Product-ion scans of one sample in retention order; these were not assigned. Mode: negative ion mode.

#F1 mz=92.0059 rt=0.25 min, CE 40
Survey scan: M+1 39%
strong (>30%): 52.585 87.493

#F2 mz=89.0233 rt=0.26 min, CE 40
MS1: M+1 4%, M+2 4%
strong (>30%): 89.023
weak (<5%): 71.013 87.008

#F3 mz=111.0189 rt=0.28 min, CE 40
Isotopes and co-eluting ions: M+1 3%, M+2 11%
strong (>30%): 111.019
medium (5-30%): 110.924

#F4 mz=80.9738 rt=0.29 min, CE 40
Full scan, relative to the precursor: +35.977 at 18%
strong (>30%): 50.007 54.043 61.889 62.938 70.035

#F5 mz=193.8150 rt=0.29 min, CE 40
strong (>30%): 160.841
medium (5-30%): 158.846
weak (<5%): 193.815

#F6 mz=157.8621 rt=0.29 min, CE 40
strong (>30%): 102.988 130.983
medium (5-30%): 70.998 86.993 114.987 125.872 131.984 157.862
weak (<5%): 115.920 122.893 127.869

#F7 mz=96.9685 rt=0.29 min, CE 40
strong (>30%): 78.958 79.956

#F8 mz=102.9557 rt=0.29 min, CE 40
strong (>30%): 65.986 80.155

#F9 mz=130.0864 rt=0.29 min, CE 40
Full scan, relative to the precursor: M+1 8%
strong (>30%): 130.086
medium (5-30%): 56.993 102.987

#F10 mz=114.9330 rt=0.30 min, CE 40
strong (>30%): 99.925
medium (5-30%): 97.930 114.933

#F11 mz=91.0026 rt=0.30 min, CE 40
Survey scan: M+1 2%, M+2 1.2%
strong (>30%): 69.544

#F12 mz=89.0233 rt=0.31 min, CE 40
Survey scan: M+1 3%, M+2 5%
strong (>30%): 89.023
weak (<5%): 56.507 71.013 87.008

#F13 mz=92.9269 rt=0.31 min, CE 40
strong (>30%): 92.927
medium (5-30%): 57.112 80.234

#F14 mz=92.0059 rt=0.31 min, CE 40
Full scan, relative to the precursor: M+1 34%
strong (>30%): 91.920

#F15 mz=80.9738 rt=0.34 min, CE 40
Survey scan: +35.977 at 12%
strong (>30%): 73.678

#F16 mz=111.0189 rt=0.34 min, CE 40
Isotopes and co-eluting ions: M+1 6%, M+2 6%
strong (>30%): 111.019
medium (5-30%): 65.511 102.535

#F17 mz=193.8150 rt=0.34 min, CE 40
strong (>30%): 160.841
medium (5-30%): 158.846
weak (<5%): 193.815

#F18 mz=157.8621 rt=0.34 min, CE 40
strong (>30%): 130.983
medium (5-30%): 70.998 86.993 102.988 114.988 125.873 131.984 157.862
weak (<5%): 115.920 127.869

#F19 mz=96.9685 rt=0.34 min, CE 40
strong (>30%): 78.958 79.956

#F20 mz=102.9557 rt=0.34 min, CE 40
strong (>30%): 53.541 62.152 80.154 92.025

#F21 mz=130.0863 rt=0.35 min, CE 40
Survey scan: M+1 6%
strong (>30%): 102.988 130.086
medium (5-30%): 122.124

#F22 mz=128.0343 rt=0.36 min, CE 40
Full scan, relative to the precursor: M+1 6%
strong (>30%): 127.870 128.035

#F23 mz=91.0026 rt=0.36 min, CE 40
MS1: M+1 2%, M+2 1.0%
strong (>30%): 80.149

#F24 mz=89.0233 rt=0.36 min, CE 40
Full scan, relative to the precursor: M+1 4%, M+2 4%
strong (>30%): 89.023
weak (<5%): 71.013 87.007

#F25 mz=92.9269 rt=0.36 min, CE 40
strong (>30%): 92.927
medium (5-30%): 75.922 81.134

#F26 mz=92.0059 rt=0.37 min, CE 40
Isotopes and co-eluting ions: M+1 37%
strong (>30%): 66.777 84.281

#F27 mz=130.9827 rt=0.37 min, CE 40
strong (>30%): 80.074 102.987 115.920

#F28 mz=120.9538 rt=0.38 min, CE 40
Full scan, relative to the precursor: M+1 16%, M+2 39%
strong (>30%): 92.959 94.956
medium (5-30%): 94.029

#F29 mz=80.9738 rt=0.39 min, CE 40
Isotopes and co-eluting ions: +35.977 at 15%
strong (>30%): 55.016 73.310

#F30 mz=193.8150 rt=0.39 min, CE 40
strong (>30%): 160.841
medium (5-30%): 158.846
weak (<5%): 193.816

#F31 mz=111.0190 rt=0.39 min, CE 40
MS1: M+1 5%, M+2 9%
strong (>30%): 111.019
medium (5-30%): 51.619 68.994 92.303

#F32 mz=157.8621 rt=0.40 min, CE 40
strong (>30%): 102.988 130.983
medium (5-30%): 70.998 86.993 114.988 131.984
weak (<5%): 157.862

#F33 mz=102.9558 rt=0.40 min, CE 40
strong (>30%): 74.992

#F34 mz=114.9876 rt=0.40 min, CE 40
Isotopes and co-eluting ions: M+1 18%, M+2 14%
strong (>30%): 99.925
medium (5-30%): 102.987
weak (<5%): 86.993 97.931

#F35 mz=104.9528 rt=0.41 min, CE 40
strong (>30%): 56.754 72.887 76.990 80.143 92.958

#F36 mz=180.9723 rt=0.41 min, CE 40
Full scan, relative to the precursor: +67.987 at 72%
strong (>30%): 112.984
medium (5-30%): 92.919 136.871 138.870
weak (<5%): 114.933 136.910 136.983

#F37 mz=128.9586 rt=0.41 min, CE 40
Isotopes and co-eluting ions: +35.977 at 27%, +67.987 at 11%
strong (>30%): 61.987 102.988
medium (5-30%): 61.994 86.993 99.015 113.924 118.103

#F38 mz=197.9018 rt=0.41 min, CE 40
strong (>30%): 61.987 103.918 131.082
medium (5-30%): 156.098 192.044

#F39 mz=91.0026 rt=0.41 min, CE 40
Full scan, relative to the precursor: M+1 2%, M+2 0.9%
strong (>30%): 80.146

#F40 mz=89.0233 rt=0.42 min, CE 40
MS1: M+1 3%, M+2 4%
strong (>30%): 89.023
weak (<5%): 71.013 87.007

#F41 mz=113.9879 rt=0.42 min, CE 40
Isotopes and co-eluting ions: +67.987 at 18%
strong (>30%): 86.992 99.925 102.987
medium (5-30%): 80.075 97.931

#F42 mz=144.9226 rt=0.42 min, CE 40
strong (>30%): 100.932

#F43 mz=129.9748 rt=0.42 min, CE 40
strong (>30%): 102.988
medium (5-30%): 61.987 86.993

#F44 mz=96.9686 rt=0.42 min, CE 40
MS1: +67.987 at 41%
strong (>30%): 78.958
medium (5-30%): 96.969

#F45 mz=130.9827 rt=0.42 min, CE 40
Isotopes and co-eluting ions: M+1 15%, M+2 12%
strong (>30%): 102.988
medium (5-30%): 61.069 80.069 115.919

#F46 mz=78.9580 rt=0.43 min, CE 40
strong (>30%): 78.958
weak (<5%): 62.963

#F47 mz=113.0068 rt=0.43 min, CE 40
strong (>30%): 84.990
medium (5-30%): 80.610 102.988

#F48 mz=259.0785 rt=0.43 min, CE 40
strong (>30%): 78.958 96.969
medium (5-30%): 176.910 259.079
weak (<5%): 102.955 138.978 140.010 168.988 211.916 231.083

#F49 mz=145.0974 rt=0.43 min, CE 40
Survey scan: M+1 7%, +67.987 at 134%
strong (>30%): 145.097
medium (5-30%): 78.958

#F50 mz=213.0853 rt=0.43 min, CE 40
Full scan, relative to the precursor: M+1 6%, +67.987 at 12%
strong (>30%): 145.097
medium (5-30%): 78.958 92.927 146.101
weak (<5%): 94.924 140.011 154.062 213.085

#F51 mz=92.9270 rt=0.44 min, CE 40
strong (>30%): 92.927
weak (<5%): 57.838 58.351 72.091 80.120

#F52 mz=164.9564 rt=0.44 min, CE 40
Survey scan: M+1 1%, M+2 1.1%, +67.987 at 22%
strong (>30%): 78.958 96.969

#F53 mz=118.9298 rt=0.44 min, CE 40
strong (>30%): 53.404 61.987

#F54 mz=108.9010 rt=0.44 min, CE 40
strong (>30%): 108.901
medium (5-30%): 78.958 80.037 100.992

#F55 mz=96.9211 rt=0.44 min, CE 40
strong (>30%): 78.958

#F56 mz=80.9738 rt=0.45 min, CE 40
strong (>30%): 73.842

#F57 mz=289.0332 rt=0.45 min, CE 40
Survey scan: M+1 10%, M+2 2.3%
strong (>30%): 78.958 94.924 96.969
medium (5-30%): 92.927 96.921 138.980 154.927 199.001 289.033
weak (<5%): 136.917

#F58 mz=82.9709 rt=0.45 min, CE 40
strong (>30%): 64.081

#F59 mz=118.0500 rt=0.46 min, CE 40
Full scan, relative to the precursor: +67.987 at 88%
strong (>30%): 72.008 74.024 118.050
medium (5-30%): 61.987
weak (<5%): 75.027

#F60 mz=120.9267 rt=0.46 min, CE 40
strong (>30%): 78.957

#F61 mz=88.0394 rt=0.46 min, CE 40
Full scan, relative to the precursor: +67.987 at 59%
strong (>30%): 88.039
weak (<5%): 71.014

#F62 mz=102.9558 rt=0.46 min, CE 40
strong (>30%): 72.008 74.024

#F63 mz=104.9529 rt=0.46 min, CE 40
strong (>30%): 72.008 74.024 75.027 86.889

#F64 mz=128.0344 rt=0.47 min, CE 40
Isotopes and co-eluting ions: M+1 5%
strong (>30%): 128.034
weak (<5%): 51.124 54.337 57.443 80.137 98.241 122.786

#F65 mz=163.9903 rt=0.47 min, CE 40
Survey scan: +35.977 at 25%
strong (>30%): 78.958 96.969
medium (5-30%): 75.008 104.034
weak (<5%): 74.023

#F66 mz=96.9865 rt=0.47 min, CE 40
strong (>30%): 78.958

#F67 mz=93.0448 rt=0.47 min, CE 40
strong (>30%): 92.927
weak (<5%): 92.906 92.954 93.045

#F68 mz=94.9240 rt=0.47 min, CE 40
strong (>30%): 78.958
medium (5-30%): 94.924

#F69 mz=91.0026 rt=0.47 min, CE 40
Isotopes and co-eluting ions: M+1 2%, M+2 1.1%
strong (>30%): 53.850

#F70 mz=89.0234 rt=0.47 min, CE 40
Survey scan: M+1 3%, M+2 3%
strong (>30%): 89.023
weak (<5%): 71.013 87.008

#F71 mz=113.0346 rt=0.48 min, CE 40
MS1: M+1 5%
strong (>30%): 113.035
medium (5-30%): 70.028 71.012 72.008 95.024 96.008

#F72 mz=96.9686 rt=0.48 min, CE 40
strong (>30%): 78.958
medium (5-30%): 96.969

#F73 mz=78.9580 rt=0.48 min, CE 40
strong (>30%): 78.958
weak (<5%): 78.979

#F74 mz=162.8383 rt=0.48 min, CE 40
strong (>30%): 162.838
medium (5-30%): 96.969
weak (<5%): 72.008 78.958 94.923 104.034 129.018

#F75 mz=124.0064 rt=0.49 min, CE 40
strong (>30%): 79.956 124.006

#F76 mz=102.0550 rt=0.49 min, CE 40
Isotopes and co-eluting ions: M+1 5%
strong (>30%): 74.024 102.055
medium (5-30%): 72.008

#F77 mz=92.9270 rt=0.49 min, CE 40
strong (>30%): 92.927
weak (<5%): 93.045

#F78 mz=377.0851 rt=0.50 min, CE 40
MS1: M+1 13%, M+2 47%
strong (>30%): 78.958 92.927 94.924 96.968 161.044 179.056 377.085
medium (5-30%): 89.022 168.028 260.894 300.842 302.830 316.723 318.856

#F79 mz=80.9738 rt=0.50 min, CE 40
strong (>30%): 80.916 80.962

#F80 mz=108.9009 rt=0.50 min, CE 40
strong (>30%): 78.958 108.901
medium (5-30%): 55.124

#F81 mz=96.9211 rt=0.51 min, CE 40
strong (>30%): 78.958

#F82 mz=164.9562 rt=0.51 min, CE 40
strong (>30%): 78.958 96.969
medium (5-30%): 92.927 131.047
weak (<5%): 105.019 113.036

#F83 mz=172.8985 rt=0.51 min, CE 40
strong (>30%): 131.082
medium (5-30%): 96.969

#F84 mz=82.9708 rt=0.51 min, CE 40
strong (>30%): 59.680 79.260

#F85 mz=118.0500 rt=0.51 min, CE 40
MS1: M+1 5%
strong (>30%): 72.008 74.024
medium (5-30%): 61.987 118.049

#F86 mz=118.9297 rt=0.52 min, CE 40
strong (>30%): 61.987 118.927
medium (5-30%): 61.917 74.024

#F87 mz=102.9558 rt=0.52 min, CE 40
strong (>30%): 72.008 72.992 74.024 75.008
medium (5-30%): 59.013

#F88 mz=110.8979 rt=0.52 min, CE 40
strong (>30%): 78.958 110.898

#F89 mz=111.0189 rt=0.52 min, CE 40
strong (>30%): 111.019
medium (5-30%): 78.958

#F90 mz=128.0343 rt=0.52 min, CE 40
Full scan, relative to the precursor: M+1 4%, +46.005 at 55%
strong (>30%): 128.034
medium (5-30%): 88.039
weak (<5%): 51.767 63.567

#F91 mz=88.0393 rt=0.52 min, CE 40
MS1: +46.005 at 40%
strong (>30%): 88.039
medium (5-30%): 71.012
weak (<5%): 63.854

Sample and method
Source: Homo sapiens
MS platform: Thermo Q Exactive HF-X Orbitrap
Genotype: ESRP1 knockdown (shRNA)
Strain: SNU-668 Erastin-resistant
Material: gastric cancer cells
Method: negative ion mode
Run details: sample source: siESRP1_1; treatment: Knockout
Project: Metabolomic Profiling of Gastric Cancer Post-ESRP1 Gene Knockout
